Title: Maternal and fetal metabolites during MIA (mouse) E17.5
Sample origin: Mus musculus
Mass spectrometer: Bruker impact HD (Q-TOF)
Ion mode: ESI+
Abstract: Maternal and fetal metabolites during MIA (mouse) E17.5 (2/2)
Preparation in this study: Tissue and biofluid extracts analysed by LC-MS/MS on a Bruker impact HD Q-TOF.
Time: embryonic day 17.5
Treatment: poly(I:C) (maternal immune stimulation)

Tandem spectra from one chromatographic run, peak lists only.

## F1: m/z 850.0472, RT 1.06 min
  299.9158 , 49
  319.9217 , 44
  328.9758 , 58
  337.9454 , 60
  471.9639 , 61
  535.3746 , 57
  543.9561 , 61
  549.8337 , 51
  563.9651 , 52
  620.9348 , 43
  643.9824 , 44
  655.9650 , 72
  675.9897 , 161
  689.9235 , 47
  695.9906 , 109
  788.0101 , 44
  807.9008 , 47
  807.9998 , 1000
  808.9983 , 266
  809.0962 , 44
  809.9592 , 47
  850.0419 , 502

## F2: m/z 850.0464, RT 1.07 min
  175.9829 , 39
  218.9750 , 45
  299.9253 , 63
  350.8199 , 67
  440.0031 , 37
  450.9536 , 39
  451.9525 , 43
  543.9587 , 65
  563.9761 , 40
  565.9545 , 51
  583.9615 , 45
  623.9877 , 36
  629.0256 , 33
  675.9770 , 149
  676.9790 , 64
  755.8203 , 45
  807.6316 , 36
  807.9987 , 1000
  808.0887 , 43
  808.9982 , 178
  809.9964 , 87
  850.0439 , 485

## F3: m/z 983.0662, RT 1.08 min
  134.9933 , 57
  327.0912 , 73
  419.9526 , 85
  443.2873 , 79
  446.1021 , 82
  469.9718 , 73
  506.3946 , 100
  524.5076 , 82
  565.9543 , 91
  648.7829 , 103
  677.9500 , 60
  679.0115 , 69
  740.8636 , 91
  789.9845 , 136
  815.9565 , 82
  821.3104 , 69
  825.9995 , 97
  891.5820 , 66
  915.2185 , 91
  922.0179 , 1000
  922.9847 , 214
  943.9834 , 130

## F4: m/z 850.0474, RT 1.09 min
  210.9172 , 28
  245.9473 , 28
  254.9730 , 62
  359.9370 , 40
  451.9508 , 35
  452.9050 , 42
  500.8284 , 29
  523.9502 , 38
  543.9588 , 76
  548.9679 , 35
  563.9721 , 44
  583.9578 , 51
  655.9889 , 37
  656.9861 , 33
  675.9966 , 61
  696.0091 , 53
  703.5347 , 32
  807.9358 , 127
  808.0024 , 1000
  808.9989 , 184
  809.9966 , 28
  850.0536 , 249

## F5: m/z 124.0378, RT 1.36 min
  84.9579 , 212
  113.0619 , 175
  121.0208 , 54
  124.0367 , 1000

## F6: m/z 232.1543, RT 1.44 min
  82.0286 , 67
  85.0271 , 307
  86.0328 , 164
  118.9783 , 138
  143.9524 , 133
  144.9595 , 222
  146.9293 , 102
  154.9668 , 98
  171.1044 , 98
  173.0837 , 196
  174.0826 , 89
  181.0135 , 147
  185.0653 , 76
  186.0805 , 80
  187.0134 , 76
  191.9710 , 124
  201.1811 , 107
  207.9806 , 98
  208.9750 , 249
  220.0128 , 173
  221.0533 , 204
  232.1569 , 1000

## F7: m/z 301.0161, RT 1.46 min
  127.0478 , 59
  128.0442 , 89
  149.0536 , 73
  152.0512 , 81
  159.0762 , 102
  167.0697 , 121
  175.0434 , 59
  185.0822 , 387
  186.0921 , 253
  187.0861 , 121
  200.0085 , 67
  207.0770 , 67
  216.9326 , 59
  221.0554 , 1000
  222.0640 , 116
  223.0607 , 365
  242.0983 , 113
  247.0490 , 67
  253.2650 , 78
  283.2456 , 86
  295.0251 , 59
  301.0120 , 245

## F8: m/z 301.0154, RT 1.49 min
  108.0673 , 73
  146.0171 , 40
  166.0774 , 40
  170.0717 , 76
  185.0804 , 165
  186.0899 , 574
  187.0948 , 147
  189.1286 , 44
  204.0347 , 78
  219.0424 , 43
  220.0526 , 62
  221.0581 , 1000
  222.0636 , 165
  223.0584 , 204
  223.1036 , 46
  224.0571 , 84
  242.0947 , 40
  254.1530 , 40
  276.0775 , 141
  294.0886 , 43
  299.2421 , 39
  301.0146 , 393

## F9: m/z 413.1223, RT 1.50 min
  88.0372 , 84
  97.0274 , 191
  113.0077 , 114
  116.0151 , 84
  130.0508 , 178
  136.0614 , 1000
  137.0633 , 315
  138.0489 , 84
  154.0833 , 94
  162.0204 , 215
  192.0430 , 77
  218.0473 , 131
  220.1148 , 101
  255.1332 , 77
  260.0473 , 144
  308.9736 , 104
  323.0764 , 114
  328.9669 , 87
  350.0092 , 138
  381.1072 , 97
  392.1985 , 91
  413.1163 , 809

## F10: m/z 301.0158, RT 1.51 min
  90.0540 , 22
  107.0463 , 30
  107.0579 , 41
  130.0616 , 33
  136.0801 , 22
  153.1554 , 34
  158.0261 , 27
  170.0557 , 23
  185.0800 , 230
  186.0886 , 551
  187.0891 , 35
  197.1237 , 26
  203.9398 , 32
  204.0289 , 79
  220.0432 , 45
  221.0588 , 1000
  222.0625 , 103
  223.0567 , 310
  272.9558 , 25
  276.0794 , 33
  281.0869 , 23
  301.0136 , 224

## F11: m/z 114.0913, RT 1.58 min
  106.0221 , 126
  114.0907 , 1000

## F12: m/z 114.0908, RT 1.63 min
  100.9334 , 51
  114.0899 , 1000

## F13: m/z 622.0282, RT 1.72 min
  86.0986 , 34
  105.0346 , 39
  267.9996 , 39
  289.9358 , 30
  297.1079 , 38
  316.7806 , 31
  335.0626 , 31
  345.1370 , 35
  351.9639 , 66
  362.1952 , 30
  383.1551 , 48
  393.9689 , 46
  397.1308 , 33
  412.9792 , 35
  466.2276 , 35
  475.9969 , 52
  532.1942 , 34
  533.6057 , 35
  540.0052 , 104
  560.3034 , 39
  590.2698 , 35
  622.0260 , 1000

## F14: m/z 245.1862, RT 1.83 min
  86.0960 , 1000
  105.0119 , 20
  114.1273 , 22
  132.0996 , 38
  133.1066 , 23
  143.0384 , 25
  148.9769 , 28
  151.1041 , 22
  167.0130 , 28
  184.0072 , 33
  184.0764 , 21
  199.1836 , 110
  205.1077 , 20
  207.0257 , 34
  208.0914 , 28
  221.0123 , 32
  227.0818 , 311
  228.0860 , 54
  245.1862 , 608

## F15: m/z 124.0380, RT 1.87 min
  80.0491 , 44
  84.9587 , 98
  90.9471 , 50
  96.0411 , 56
  100.0355 , 68
  113.9470 , 42
  113.9659 , 68
  124.0384 , 1000

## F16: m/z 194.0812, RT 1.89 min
  76.0391 , 1000
  91.0556 , 429
  92.0597 , 24
  106.0359 , 24
  120.0799 , 36
  129.0284 , 35
  134.9266 , 35
  135.0449 , 22
  135.0804 , 23
  158.0254 , 38
  158.9924 , 33
  164.0668 , 31
  169.9683 , 45
  170.0635 , 33
  170.9659 , 65
  175.0958 , 28
  176.0693 , 58
  182.0573 , 49
  188.9557 , 32
  194.0811 , 667

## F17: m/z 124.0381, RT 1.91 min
  123.0535 , 362
  123.9886 , 37
  124.0109 , 32
  124.0387 , 1000
  124.0722 , 55

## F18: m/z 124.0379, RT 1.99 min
  84.9597 , 79
  90.9466 , 36
  105.9363 , 52
  113.9632 , 55
  117.9581 , 60
  120.9792 , 63
  124.0382 , 1000

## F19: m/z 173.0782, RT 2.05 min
  84.9594 , 64
  99.0791 , 102
  113.0967 , 140
  113.9612 , 54
  115.9563 , 45
  122.0191 , 52
  130.0307 , 83
  130.0644 , 38
  131.9279 , 118
  133.9265 , 40
  143.0713 , 73
  143.9986 , 57
  147.0647 , 61
  149.9370 , 166
  150.0135 , 705
  150.0437 , 66
  153.0695 , 71
  155.1042 , 59
  173.0777 , 1000

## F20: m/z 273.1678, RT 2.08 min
  85.0283 , 66
  107.0650 , 46
  132.0984 , 37
  143.0018 , 46
  203.0544 , 37
  206.0763 , 34
  225.0945 , 78
  229.0130 , 61
  231.1019 , 54
  253.0884 , 54
  255.1284 , 56
  261.0191 , 46
  263.9876 , 54
  271.1595 , 115
  273.1665 , 1000

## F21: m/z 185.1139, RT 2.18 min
  75.0239 , 41
  84.9605 , 71
  93.0356 , 60
  117.9832 , 53
  121.0629 , 53
  124.0863 , 55
  133.0647 , 57
  135.9928 , 43
  138.0441 , 78
  141.9576 , 46
  150.0063 , 50
  160.9717 , 165
  163.1129 , 43
  164.9822 , 53
  165.0043 , 60
  167.1078 , 43
  170.0592 , 62
  175.9878 , 46
  179.9816 , 57
  181.0178 , 50
  181.1251 , 121
  185.1123 , 1000

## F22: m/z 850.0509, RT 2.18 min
  86.0980 , 39
  130.1019 , 36
  186.0843 , 44
  214.9594 , 35
  253.1046 , 48
  261.1588 , 47
  313.3866 , 37
  359.9545 , 41
  392.9605 , 44
  543.9634 , 60
  563.9644 , 80
  564.9751 , 41
  616.7737 , 36
  628.9523 , 34
  650.3999 , 38
  655.9688 , 54
  675.9868 , 86
  693.9738 , 38
  807.9960 , 1000
  808.9940 , 170
  848.4186 , 46
  850.0449 , 252

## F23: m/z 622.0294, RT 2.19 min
  123.9842 , 44
  175.9908 , 47
  222.8457 , 39
  229.9341 , 76
  239.9490 , 40
  246.9318 , 44
  248.9158 , 59
  265.9389 , 46
  289.9355 , 44
  319.1694 , 42
  331.1135 , 42
  336.9532 , 40
  349.9634 , 40
  393.9602 , 113
  413.9746 , 46
  455.9914 , 50
  466.6657 , 59
  478.0020 , 40
  519.9459 , 42
  520.9434 , 55
  558.0103 , 43
  622.0301 , 1000

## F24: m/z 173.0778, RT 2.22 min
  83.0218 , 115
  84.9574 , 188
  111.0411 , 82
  114.9634 , 131
  131.9576 , 156
  132.0046 , 176
  132.0442 , 160
  146.0555 , 94
  148.9624 , 94
  149.9392 , 271
  150.0145 , 504
  151.0157 , 123
  160.0392 , 123
  167.9491 , 160
  167.9717 , 102
  173.0766 , 1000

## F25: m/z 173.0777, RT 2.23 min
  121.9918 , 55
  122.0211 , 165
  131.9293 , 125
  146.0590 , 55
  149.9394 , 107
  150.0128 , 433
  150.9510 , 91
  155.1267 , 73
  155.9785 , 49
  167.9487 , 79
  168.0160 , 70
  173.0792 , 1000

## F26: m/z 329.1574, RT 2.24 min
  84.0806 , 171
  106.9140 , 106
  109.1025 , 138
  121.1002 , 191
  127.1100 , 106
  142.0786 , 106
  163.0803 , 89
  176.9952 , 89
  201.0069 , 85
  211.0821 , 118
  213.0190 , 106
  247.1017 , 106
  259.0960 , 163
  268.2134 , 126
  284.0248 , 130
  286.8815 , 98
  291.0750 , 85
  295.9142 , 138
  296.0363 , 106
  309.0739 , 98
  312.6749 , 134
  329.1581 , 1000

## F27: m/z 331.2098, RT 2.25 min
  109.0982 , 42
  119.0876 , 49
  127.1126 , 72
  135.0039 , 32
  137.9946 , 37
  149.0590 , 35
  157.0023 , 31
  198.9619 , 30
  203.1447 , 35
  211.1345 , 39
  224.1324 , 31
  227.1982 , 49
  271.0165 , 49
  292.1767 , 47
  295.9702 , 41
  297.1024 , 37
  307.2092 , 43
  318.1072 , 41
  329.1562 , 58
  329.1945 , 180
  329.6798 , 31
  331.2077 , 1000

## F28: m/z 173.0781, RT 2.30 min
  84.0801 , 100
  131.9304 , 225
  132.0080 , 78
  150.0149 , 1000
  151.0215 , 139
  173.0777 , 883

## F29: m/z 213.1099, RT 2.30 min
  113.0619 , 56
  125.9740 , 59
  127.0374 , 98
  129.0477 , 32
  131.9266 , 59
  140.1093 , 85
  142.9783 , 53
  143.9962 , 210
  147.9870 , 64
  166.9451 , 48
  169.1225 , 43
  177.0642 , 88
  177.9868 , 59
  190.9728 , 85
  195.1194 , 40
  200.8357 , 122
  213.1097 , 1000

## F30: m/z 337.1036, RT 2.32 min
  95.0788 , 175
  128.9605 , 175
  130.0628 , 161
  134.9187 , 120
  135.0014 , 171
  143.9948 , 124
  149.0072 , 124
  163.0939 , 147
  165.0047 , 134
  197.0509 , 129
  212.8209 , 111
  233.9444 , 143
  257.1210 , 147
  263.0821 , 157
  273.1931 , 120
  277.0569 , 129
  286.0602 , 129
  288.2619 , 124
  298.0041 , 111
  335.0800 , 194
  335.2549 , 300
  337.1037 , 1000

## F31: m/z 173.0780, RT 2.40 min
  84.9578 , 80
  113.0218 , 99
  116.9655 , 67
  120.0255 , 115
  122.0190 , 58
  123.1224 , 83
  132.0054 , 74
  133.1042 , 103
  143.9962 , 80
  149.9149 , 80
  149.9414 , 38
  150.0130 , 378
  150.9490 , 119
  151.0163 , 119
  163.0633 , 80
  167.0097 , 96
  167.9590 , 58
  169.9504 , 80
  173.0783 , 1000

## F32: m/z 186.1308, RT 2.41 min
  93.0348 , 133
  102.9689 , 114
  116.0534 , 122
  117.9373 , 98
  121.0669 , 106
  126.9639 , 106
  127.0947 , 98
  148.0066 , 102
  152.0421 , 125
  153.0189 , 98
  159.9919 , 118
  163.0587 , 247
  163.1143 , 573
  163.9401 , 212
  164.0121 , 149
  164.0617 , 255
  164.1073 , 177
  164.9830 , 122
  167.1093 , 106
  181.1261 , 612
  181.9549 , 184
  186.1319 , 1000

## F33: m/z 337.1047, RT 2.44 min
  87.0452 , 77
  132.0067 , 86
  164.9756 , 77
  218.8624 , 86
  228.0523 , 86
  235.9265 , 102
  235.9877 , 71
  237.1267 , 89
  238.1082 , 77
  255.1067 , 83
  256.0384 , 86
  262.9206 , 141
  272.0543 , 102
  287.0888 , 111
  289.1227 , 83
  295.9836 , 120
  300.1725 , 71
  319.2763 , 77
  326.1090 , 74
  335.1801 , 92
  335.2529 , 148
  337.1049 , 1000

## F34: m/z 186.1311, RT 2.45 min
  84.9592 , 141
  109.0984 , 94
  110.9153 , 104
  114.9678 , 88
  121.0745 , 108
  125.0595 , 104
  127.0521 , 81
  127.0901 , 151
  131.0289 , 71
  134.0164 , 118
  144.9955 , 77
  146.1020 , 104
  146.9659 , 111
  161.0961 , 88
  163.1124 , 963
  164.1186 , 242
  165.9684 , 74
  181.0165 , 88
  181.1249 , 741
  181.9513 , 145
  183.0274 , 131
  186.1310 , 1000

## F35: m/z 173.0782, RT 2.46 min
  80.9893 , 126
  95.0506 , 138
  97.9406 , 53
  100.9935 , 187
  122.0219 , 77
  129.0687 , 98
  131.9312 , 297
  132.0023 , 358
  145.0939 , 134
  148.0331 , 114
  149.0138 , 81
  149.9324 , 73
  150.0120 , 419
  150.8998 , 94
  150.9364 , 77
  151.9782 , 138
  154.0068 , 102
  167.9367 , 81
  167.9724 , 114
  173.0779 , 1000

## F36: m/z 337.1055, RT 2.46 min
  137.0591 , 96
  139.1123 , 84
  166.0973 , 96
  172.1045 , 81
  208.9653 , 105
  209.1385 , 60
  211.0114 , 78
  213.0374 , 69
  216.0450 , 90
  237.0755 , 72
  243.1212 , 90
  249.9901 , 69
  251.0417 , 63
  273.0458 , 90
  278.1397 , 75
  287.0800 , 108
  301.1527 , 60
  317.0404 , 63
  324.9623 , 60
  331.2147 , 63
  335.2179 , 114
  337.1021 , 1000

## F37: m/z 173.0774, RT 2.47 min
  81.0632 , 121
  109.1014 , 52
  131.9311 , 145
  131.9853 , 97
  132.0032 , 291
  149.8410 , 145
  149.9413 , 249
  150.0195 , 208
  151.0192 , 83
  173.0798 , 1000

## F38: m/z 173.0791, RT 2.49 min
  90.9033 , 112
  99.0083 , 70
  104.0113 , 70
  122.0171 , 78
  131.9289 , 271
  132.0062 , 298
  149.9127 , 74
  149.9428 , 62
  150.0064 , 322
  151.0154 , 85
  156.9845 , 50
  167.9446 , 116
  173.0775 , 1000

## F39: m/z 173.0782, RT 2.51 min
  101.0578 , 100
  131.9245 , 273
  132.0031 , 236
  137.9637 , 86
  149.9435 , 323
  150.0125 , 500
  150.9028 , 164
  155.0994 , 123
  156.0427 , 136
  164.0424 , 123
  167.9516 , 232
  173.0770 , 1000

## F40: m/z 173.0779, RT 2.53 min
  104.0061 , 53
  131.0106 , 131
  131.9284 , 447
  132.0036 , 350
  132.8852 , 87
  149.9411 , 539
  150.0112 , 510
  154.1021 , 160
  155.0962 , 170
  155.9760 , 126
  167.9473 , 296
  169.0584 , 131
  173.0797 , 1000

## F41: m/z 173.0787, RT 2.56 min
  82.0233 , 62
  84.9564 , 57
  115.0372 , 52
  122.0163 , 89
  131.0020 , 52
  131.9275 , 52
  132.0015 , 102
  132.9009 , 70
  140.0239 , 44
  146.0376 , 73
  148.0480 , 52
  149.9388 , 169
  150.0091 , 133
  160.9873 , 107
  167.9490 , 68
  173.0773 , 1000

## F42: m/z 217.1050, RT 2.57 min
  92.0520 , 94
  109.0595 , 136
  133.9242 , 77
  174.0740 , 51
  175.1145 , 77
  192.9706 , 77
  194.0395 , 140
  201.1509 , 85
  211.0155 , 94
  217.1032 , 1000

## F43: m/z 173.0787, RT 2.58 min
  104.0063 , 152
  122.0223 , 133
  131.9283 , 303
  132.0009 , 118
  133.0124 , 104
  138.0564 , 81
  149.9403 , 725
  150.0119 , 711
  151.0207 , 85
  151.9402 , 185
  155.1042 , 100
  158.0504 , 114
  160.8963 , 62
  167.9228 , 147
  167.9585 , 261
  171.0703 , 128
  173.0814 , 1000

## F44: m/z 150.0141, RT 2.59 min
  90.8986 , 112
  121.1061 , 73
  122.0195 , 160
  126.9983 , 85
  127.0141 , 91
  131.0886 , 175
  131.9305 , 51
  131.9942 , 69
  132.0928 , 103
  134.9370 , 42
  135.0426 , 76
  137.0336 , 145
  137.0580 , 184
  146.0251 , 51
  150.0127 , 1000

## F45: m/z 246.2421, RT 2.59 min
  84.9581 , 55
  156.9883 , 57
  170.0581 , 57
  175.0254 , 27
  182.1597 , 48
  183.1934 , 53
  185.0989 , 66
  191.9633 , 43
  196.0594 , 57
  201.0770 , 53
  222.1599 , 53
  227.1417 , 50
  228.2310 , 43
  228.9991 , 105
  246.2393 , 1000

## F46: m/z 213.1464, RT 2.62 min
  97.0626 , 88
  99.9885 , 120
  132.8909 , 69
  143.9952 , 245
  150.9949 , 106
  153.1166 , 84
  162.0064 , 120
  166.0360 , 117
  167.0905 , 135
  170.9431 , 80
  171.0170 , 80
  172.9539 , 77
  177.0338 , 109
  181.0830 , 190
  184.0844 , 208
  187.1165 , 91
  189.0954 , 84
  193.7832 , 117
  195.1328 , 131
  200.0863 , 106
  201.0026 , 128
  213.1444 , 1000

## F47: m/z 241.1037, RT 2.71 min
  85.0291 , 72
  87.0980 , 108
  119.0105 , 122
  133.9709 , 162
  154.9098 , 95
  170.1640 , 117
  171.0001 , 50
  177.0558 , 135
  181.0895 , 113
  196.9714 , 117
  198.0564 , 63
  203.0241 , 122
  208.9281 , 81
  211.9368 , 90
  222.0655 , 117
  236.0106 , 113
  241.1057 , 1000

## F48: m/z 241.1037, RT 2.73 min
  95.0469 , 63
  97.0068 , 50
  99.0417 , 39
  128.0009 , 37
  131.9750 , 60
  143.9932 , 34
  154.0928 , 45
  197.0821 , 39
  212.8897 , 30
  225.1770 , 50
  241.1043 , 1000

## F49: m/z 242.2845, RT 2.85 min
  76.0436 , 74
  131.0009 , 37
  173.0223 , 111
  173.9839 , 91
  177.1394 , 111
  177.9923 , 64
  184.1008 , 128
  187.0485 , 57
  193.0006 , 64
  195.1373 , 77
  201.0058 , 91
  204.2592 , 115
  204.9735 , 44
  205.1160 , 67
  205.9887 , 71
  223.0632 , 67
  242.2867 , 1000

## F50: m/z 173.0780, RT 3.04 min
  78.9286 , 163
  80.9924 , 58
  116.9398 , 98
  122.0188 , 86
  126.9170 , 58
  131.9351 , 64
  132.0065 , 264
  132.0363 , 83
  140.0444 , 107
  149.9342 , 166
  150.0114 , 359
  151.9815 , 83
  157.9886 , 68
  158.0601 , 92
  161.0828 , 74
  167.9475 , 147
  168.0262 , 114
  173.0773 , 1000

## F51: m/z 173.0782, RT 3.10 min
  75.8888 , 134
  98.9750 , 88
  125.9918 , 107
  130.0666 , 62
  131.9299 , 75
  131.9730 , 150
  132.0043 , 137
  148.9777 , 78
  149.9432 , 349
  150.0177 , 345
  150.9378 , 55
  167.9520 , 134
  169.1183 , 62
  169.9402 , 39
  173.0773 , 1000

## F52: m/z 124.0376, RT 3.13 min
  80.0497 , 62
  88.0237 , 49
  110.0174 , 62
  124.0394 , 1000

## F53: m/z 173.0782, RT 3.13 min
  110.0696 , 39
  115.9564 , 69
  131.9243 , 191
  135.0099 , 44
  148.9735 , 51
  149.9359 , 118
  150.0146 , 172
  155.9723 , 98
  168.0005 , 91
  173.0788 , 1000

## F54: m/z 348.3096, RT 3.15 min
  84.0545 , 50
  118.0846 , 32
  125.0627 , 34
  132.0888 , 64
  132.1054 , 33
  207.0446 , 41
  214.9057 , 29
  244.2569 , 33
  250.9607 , 34
  252.9499 , 42
  256.2314 , 31
  256.2645 , 199
  257.2701 , 49
  287.9775 , 48
  291.1475 , 31
  298.0172 , 31
  300.2856 , 135
  301.2953 , 31
  311.0728 , 53
  339.0013 , 34
  343.9969 , 33
  348.3102 , 1000

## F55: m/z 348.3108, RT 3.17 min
  104.0697 , 40
  132.1180 , 50
  142.9479 , 41
  164.9934 , 36
  195.0054 , 35
  210.0186 , 31
  210.0532 , 37
  251.1045 , 35
  256.2671 , 202
  256.9689 , 34
  257.2638 , 34
  277.1865 , 41
  283.9534 , 54
  299.9574 , 43
  300.2893 , 85
  301.2896 , 30
  310.0869 , 50
  329.1673 , 28
  330.3029 , 58
  330.9910 , 34
  338.9864 , 37
  348.3115 , 1000

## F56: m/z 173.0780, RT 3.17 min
  90.9322 , 55
  131.9273 , 141
  140.0303 , 122
  149.8810 , 113
  149.9383 , 399
  150.0133 , 48
  150.9932 , 35
  167.9513 , 187
  168.9414 , 68
  173.0790 , 1000

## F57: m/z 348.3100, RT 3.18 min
  91.0533 , 75
  112.9186 , 81
  113.0489 , 84
  121.0639 , 130
  131.0014 , 88
  166.1055 , 97
  174.9906 , 75
  218.1461 , 78
  220.9777 , 75
  229.1096 , 91
  234.8971 , 101
  249.9525 , 81
  256.2671 , 101
  257.2657 , 88
  280.0666 , 104
  282.9407 , 88
  285.0150 , 110
  306.0720 , 84
  327.0309 , 94
  328.9218 , 88
  346.0314 , 88
  348.3126 , 1000

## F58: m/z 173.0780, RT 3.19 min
  116.0713 , 67
  131.9285 , 78
  132.0025 , 125
  149.0228 , 90
  149.9368 , 145
  150.0117 , 270
  151.9358 , 46
  167.9496 , 93
  169.0334 , 130
  170.0455 , 78
  173.0780 , 1000

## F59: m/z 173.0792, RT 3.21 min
  85.0286 , 82
  100.9906 , 79
  122.0217 , 75
  131.9359 , 49
  133.0517 , 97
  138.0513 , 86
  149.9412 , 150
  149.9969 , 101
  150.0137 , 217
  150.9342 , 49
  151.0200 , 161
  168.0217 , 109
  173.0762 , 1000

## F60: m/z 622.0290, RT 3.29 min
  133.0609 , 57
  195.8940 , 59
  229.8670 , 65
  246.9264 , 59
  247.9393 , 93
  259.1142 , 71
  274.9363 , 73
  278.9199 , 55
  312.9231 , 71
  327.9145 , 61
  384.9459 , 65
  414.9677 , 77
  447.0476 , 61
  475.9886 , 85
  477.9845 , 89
  497.9103 , 59
  525.8577 , 69
  536.2416 , 79
  540.0100 , 146
  613.5952 , 73
  619.4041 , 109
  622.0349 , 1000
